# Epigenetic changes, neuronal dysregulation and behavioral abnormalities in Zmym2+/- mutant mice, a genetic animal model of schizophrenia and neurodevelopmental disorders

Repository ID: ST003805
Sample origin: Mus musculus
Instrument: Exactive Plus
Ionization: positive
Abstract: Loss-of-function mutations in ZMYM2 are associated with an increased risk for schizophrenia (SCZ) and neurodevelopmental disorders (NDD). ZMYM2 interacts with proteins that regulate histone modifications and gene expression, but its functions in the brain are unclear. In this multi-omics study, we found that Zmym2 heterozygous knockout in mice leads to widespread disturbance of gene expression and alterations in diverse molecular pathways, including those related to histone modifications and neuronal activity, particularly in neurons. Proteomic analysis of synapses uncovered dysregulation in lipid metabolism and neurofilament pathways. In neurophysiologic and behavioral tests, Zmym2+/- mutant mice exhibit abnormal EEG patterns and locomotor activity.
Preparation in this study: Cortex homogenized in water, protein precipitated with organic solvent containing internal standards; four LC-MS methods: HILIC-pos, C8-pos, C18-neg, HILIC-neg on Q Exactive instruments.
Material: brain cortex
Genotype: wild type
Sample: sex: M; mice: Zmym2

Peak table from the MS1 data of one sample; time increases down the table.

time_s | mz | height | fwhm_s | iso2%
533 | 607.508 | 3.2e5 | 3 | -
533 | 706.573 | 3.0e5 | 1 | -
533 | 769.560 | 2.1e5 | 2 | -
533 | 420.319 | 5.7e5 | 6 | -
533 | 755.541 | 4.2e5 | 3 | -
533 | 774.590 | 3.2e5 | 3 | -
533 | 759.072 | 3.9e5 | 2 | -
534 | 773.526 | 4.7e5 | 1 | -
534 | 730.619 | 2.7e5 | 1 | -
534 | 392.288 | 3.0e5 | 4 | -
535 | 850.557 | 5.3e5 | 3 | -
536 | 701.533 | 4.3e5 | 2 | -
536 | 577.516 | 2.9e5 | 2 | -
537 | 624.629 | 7.4e5 | 2 | -
537 | 786.590 | 5.6e5 | 2 | -
537 | 220.167 | 4.3e5 | 7 | -
537 | 780.563 | 5.6e5 | 5 | -
538 | 701.533 | 2.9e5 | 3 | -
538 | 740.520 | 5.7e5 | 7 | -
538 | 887.568 | 3.8e5 | 1 | -
538 | 759.573 | 3.4e5 | 4 | -
539 | 868.547 | 4.1e5 | 4 | -
539 | 816.590 | 4.5e5 | 1 | -
539 | 264.269 | 1.4e5 | 2 | -
540 | 790.537 | 6.5e5 | 3 | -
540 | 757.555 | 6.0e5 | 3 | -
540 | 822.602 | 4.9e5 | 3 | -
540 | 754.592 | 2.9e5 | 3 | -
540 | 537.536 | 3.5e5 | 6 | -
540 | 771.512 | 2.6e5 | 3 | -
540 | 773.587 | 2.3e5 | 2 | -
540 | 859.529 | 4.4e5 | 3 | -
541 | 624.605 | 4.9e5 | 3 | -
541 | 755.601 | 3.2e5 | 2 | -
541 | 604.507 | 3.2e5 | 3 | -
541 | 584.526 | 4.3e5 | 4 | -
541 | 767.541 | 2.1e5 | 1 | -
542 | 861.619 | 3.2e5 | 3 | -
542 | 359.316 | 2.3e5 | 3 | -
542 | 495.441 | 3.1e5 | 3 | -
542 | 798.599 | 4.1e5 | 5 | -
542 | 449.154 | 3.7e5 | 2 | -
542 | 872.557 | 2.9e5 | 2 | -
542 | 835.669 | 6.4e5 | 2 | -
543 | 754.619 | 7.0e5 | 3 | -
543 | 812.029 | 6.8e5 | 2 | -
543 | 420.333 | 5.2e5 | 328 | -
543 | 371.316 | 2.9e5 | 4 | -
543 | 364.257 | 1.8e5 | 6 | -
543 | 652.510 | 3.4e5 | 2 | -
543 | 892.654 | 3.8e5 | 3 | -
543 | 830.507 | 5.4e5 | 4 | -
544 | 807.572 | 4.2e5 | 4 | -
544 | 330.337 | 2.2e5 | 3 | -
544 | 572.525 | 2.1e5 | 2 | -
544 | 652.538 | 6.5e5 | 3 | -
544 | 787.544 | 4.1e5 | 2 | -
545 | 806.568 | 5.9e5 | 4 | -
545 | 844.654 | 2.7e5 | 4 | -
545 | 770.602 | 3.6e5 | 6 | -
545 | 441.298 | 2.5e5 | 9 | -
545 | 820.585 | 6.8e5 | 5 | -
545 | 772.525 | 6.2e5 | 3 | -
545 | 369.352 | 2.8e5 | 4 | -
545 | 341.306 | 1.5e5 | 3 | -
546 | 742.574 | 5.5e5 | 8 | -
546 | 568.567 | 6.5e5 | 3 | -
546 | 447.347 | 2.4e5 | 2 | -
546 | 808.549 | 3.8e5 | 5 | -
546 | 849.562 | 2.8e5 | 7 | -
547 | 764.554 | 3.4e5 | 5 | -
547 | 910.632 | 3.0e5 | 3 | -
547 | 331.285 | 3.6e5 | 12 | -
547 | 750.591 | 2.8e5 | 3 | -
547 | 735.660 | 2.6e5 | 4 | -
547 | 255.232 | 1.4e5 | 2 | -
548 | 821.591 | 6.6e5 | 5 | -
548 | 628.538 | 4.1e5 | 4 | -
549 | 806.505 | 5.0e5 | 6 | -
549 | 574.556 | 3.6e5 | 5 | -
549 | 302.269 | 1.5e5 | 2 | -
549 | 600.520 | 7.3e5 | 5 | -
549 | 313.274 | 5.6e5 | 6 | -
549 | 610.541 | 5.2e5 | 5 | -
549 | 767.540 | 2.2e5 | 2 | -
549 | 339.346 | 1.9e5 | 5 | -
549 | 772.526 | 4.5e5 | 3 | -
549 | 743.577 | 2.5e5 | 3 | -
549 | 649.560 | 1.9e5 | 3 | -
549 | 425.215 | 1.5e5 | 3 | -
549 | 284.295 | 1.4e5 | 3 | -
550 | 848.557 | 6.2e5 | 7 | -
550 | 627.509 | 3.3e5 | 2 | -
550 | 858.526 | 2.5e5 | 5 | -
550 | 750.590 | 1.4e5 | 1 | -
550 | 617.514 | 2.5e5 | 2 | -
550 | 285.243 | 1.1e5 | 3 | -
550 | 648.556 | 3.5e5 | 4 | -
550 | 369.352 | 2.7e5 | 5 | -
550 | 805.583 | 2.3e5 | 2 | -
550 | 809.052 | 2.2e5 | 1 | -
550 | 614.551 | 2.2e5 | 3 | -
550 | 812.062 | 2.2e5 | 3 | -
550 | 588.534 | 1.8e5 | 4 | -
550 | 860.544 | 3.7e5 | 4 | -
550 | 538.540 | 1.7e5 | 5 | -
550 | 358.368 | 1.3e5 | 4 | -
551 | 732.556 | 6.1e5 | 5 | -
551 | 816.546 | 4.1e5 | 5 | -
551 | 893.562 | 3.0e5 | 3 | -
551 | 900.571 | 3.0e5 | 4 | -
551 | 882.601 | 2.8e5 | 4 | -
551 | 738.625 | 1.9e5 | 3 | -
551 | 874.490 | 1.6e5 | 2 | -
551 | 728.553 | 1.4e5 | 2 | -
551 | 252.046 | 1.3e5 | 2 | -
551 | 355.321 | 1.0e5 | 2 | -
551 | 394.296 | 9.5e4 | 2 | -
551 | 344.228 | 8.6e4 | 3 | -
551 | 237.075 | 4.4e5 | 3 | -
551 | 844.585 | 3.0e5 | 3 | 65
551 | 778.567 | 2.6e5 | 5 | -
551 | 238.068 | 2.6e5 | 5 | -
551 | 364.257 | 2.2e5 | 4 | -
551 | 865.579 | 2.2e5 | 3 | -
551 | 716.604 | 2.1e5 | 4 | -
551 | 615.497 | 2.0e5 | 3 | -
551 | 655.470 | 2.0e5 | 3 | -
551 | 341.306 | 1.8e5 | 4 | -
551 | 397.368 | 1.3e5 | 2 | -
551 | 421.322 | 1.2e5 | 3 | -
551 | 637.307 | 1.2e5 | 2 | -
551 | 385.332 | 1.1e5 | 3 | -
551 | 369.384 | 9.2e4 | 2 | -
551 | 385.236 | 8.2e4 | 2 | -
551 | 596.610 | 4.2e5 | 3 | -
551 | 450.358 | 3.9e5 | 4 | -
551 | 798.542 | 2.7e5 | 3 | -
551 | 861.548 | 1.9e5 | 2 | -
551 | 434.276 | 1.3e5 | 2 | -
551 | 737.554 | 1.1e5 | 2 | -
551 | 804.552 | 1.1e5 | 1 | -
551 | 686.561 | 1.1e5 | 2 | -
551 | 605.476 | 1.0e5 | 2 | -
551 | 246.207 | 7.7e4 | 2 | -
552 | 796.626 | 4.9e5 | 2 | -
552 | 580.567 | 2.7e5 | 3 | -
552 | 353.267 | 1.7e5 | 4 | -
552 | 404.237 | 1.5e5 | 5 | -
552 | 547.400 | 1.4e5 | 2 | -
552 | 402.358 | 1.2e5 | 1 | -
552 | 428.374 | 1.1e5 | 3 | -
552 | 409.331 | 1.1e5 | 1 | -
552 | 526.448 | 9.6e4 | 2 | -
552 | 756.553 | 3.2e5 | 4 | -
552 | 859.529 | 2.4e5 | 2 | -
552 | 749.533 | 2.3e5 | 2 | -
552 | 919.568 | 2.0e5 | 3 | -
552 | 714.589 | 1.8e5 | 4 | -
552 | 943.575 | 1.5e5 | 2 | -
552 | 602.549 | 1.0e5 | 1 | -
552 | 605.551 | 5.2e5 | 4 | -
552 | 824.617 | 4.7e5 | 3 | -
552 | 684.557 | 4.0e5 | 3 | -
552 | 587.549 | 3.7e5 | 3 | -
552 | 441.298 | 3.3e5 | 5 | -
552 | 766.573 | 2.6e5 | 3 | -
552 | 623.621 | 2.3e5 | 2 | -
552 | 774.642 | 2.2e5 | 2 | -
552 | 689.511 | 1.8e5 | 2 | -
552 | 700.573 | 1.5e5 | 2 | -
552 | 696.579 | 1.3e5 | 2 | -
552 | 399.347 | 1.3e5 | 4 | -
552 | 256.264 | 1.2e5 | 2 | -
552 | 348.311 | 1.1e5 | 2 | -
552 | 251.047 | 1.0e5 | 2 | -
552 | 425.399 | 1.0e5 | 2 | -
552 | 383.352 | 1.0e5 | 3 | -
552 | 780.633 | 4.1e5 | 4 | -
552 | 834.525 | 2.9e5 | 3 | -
552 | 570.437 | 1.7e5 | 1 | -
552 | 381.298 | 1.4e5 | 3 | -
552 | 829.681 | 1.4e5 | 2 | -
552 | 433.332 | 1.3e5 | 3 | -
552 | 458.348 | 1.1e5 | 2 | -
552 | 269.248 | 9.8e4 | 3 | -
553 | 392.288 | 4.0e5 | 7 | -
553 | 589.532 | 2.1e5 | 2 | -
553 | 531.478 | 4.8e5 | 4 | -
553 | 798.095 | 2.5e5 | 2 | -
553 | 569.434 | 2.4e5 | 2 | -
553 | 553.460 | 7.3e5 | 3 | -
553 | 420.356 | 2.1e5 | 7 | -
553 | 800.653 | 1.9e5 | 2 | -
553 | 743.544 | 1.7e5 | 2 | -
553 | 230.248 | 1.2e5 | 3 | -
554 | 852.570 | 6.5e5 | 4 | -
554 | 766.093 | 2.4e5 | 3 | -
554 | 786.089 | 3.3e5 | 3 | -
554 | 561.525 | 1.8e5 | 3 | -
